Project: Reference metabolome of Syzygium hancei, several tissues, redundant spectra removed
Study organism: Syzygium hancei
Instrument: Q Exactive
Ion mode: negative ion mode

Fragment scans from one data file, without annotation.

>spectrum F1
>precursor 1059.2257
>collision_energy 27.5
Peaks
214.0272:0.044 242.0220:0.040 259.0245:0.044 270.0172:0.048 271.0247:0.285
287.0199:0.183 316.0223:0.859 317.0271:0.066 595.1304:1.000 596.1335:0.091

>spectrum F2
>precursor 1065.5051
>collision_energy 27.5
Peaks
267.0661:0.041 295.0613:0.139 296.0689:0.892 297.0723:0.051 311.0926:1.000
312.0960:0.057

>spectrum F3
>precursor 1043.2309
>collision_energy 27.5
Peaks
151.0037:0.059 243.0295:0.078 255.0299:0.208 271.0248:0.509 272.0295:0.041
300.0275:0.947 300.9986:0.063 301.0334:0.107 477.1040:0.057 565.1199:0.172
609.1460:1.000 610.1490:0.094

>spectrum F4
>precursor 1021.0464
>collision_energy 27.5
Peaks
96.9602:0.042 175.0249:0.072 254.9816:0.412 300.9989:1.000 302.0022:0.060
477.0312:0.110 556.9877:0.085

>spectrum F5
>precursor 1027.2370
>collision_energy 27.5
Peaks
151.0038:0.043 243.0300:0.071 255.0300:0.184 271.0249:0.447 300.0276:0.928
301.0332:0.108 579.1357:1.000 580.1389:0.113

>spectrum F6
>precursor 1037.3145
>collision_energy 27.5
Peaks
178.9987:0.043 214.0270:0.040 242.0221:0.042 259.0245:0.042 270.0172:0.051
271.0248:0.270 287.0199:0.164 316.0224:0.806 317.0272:0.069 595.1308:1.000
596.1339:0.094

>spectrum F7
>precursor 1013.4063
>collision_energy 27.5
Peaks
120.9966:1.000

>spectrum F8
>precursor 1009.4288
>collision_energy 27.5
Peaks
123.0089:0.143 125.0245:0.154 139.0038:0.055 151.0037:0.108 169.0143:0.191
483.1873:0.825 484.1908:0.068 525.2343:1.000 526.2380:0.094

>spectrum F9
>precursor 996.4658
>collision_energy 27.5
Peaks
125.0245:0.989 209.1188:0.921 214.8119:0.810 275.8173:0.901 299.9914:0.919
390.8845:0.993 397.1325:0.843 429.1416:0.938 549.7780:1.000

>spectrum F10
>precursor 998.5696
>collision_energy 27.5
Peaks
69.5595:0.496 69.5636:1.000 83.0879:0.181 98.5757:0.216 295.7025:0.195
447.4695:0.213

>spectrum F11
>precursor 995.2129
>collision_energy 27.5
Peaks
79.9574:0.175 95.9524:0.078 96.9602:0.755 485.0745:0.041 500.0994:0.045
515.1227:1.000 516.1260:0.098

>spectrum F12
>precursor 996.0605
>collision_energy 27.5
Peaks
123.0091:0.086 203.0345:0.131 229.0139:0.119 231.0298:0.169 245.0091:0.099
249.0397:0.187 274.0129:0.168 275.0190:0.201 300.9992:0.790 425.0159:0.282
631.0585:0.859 632.0631:0.104 933.0659:1.000 934.0735:0.150
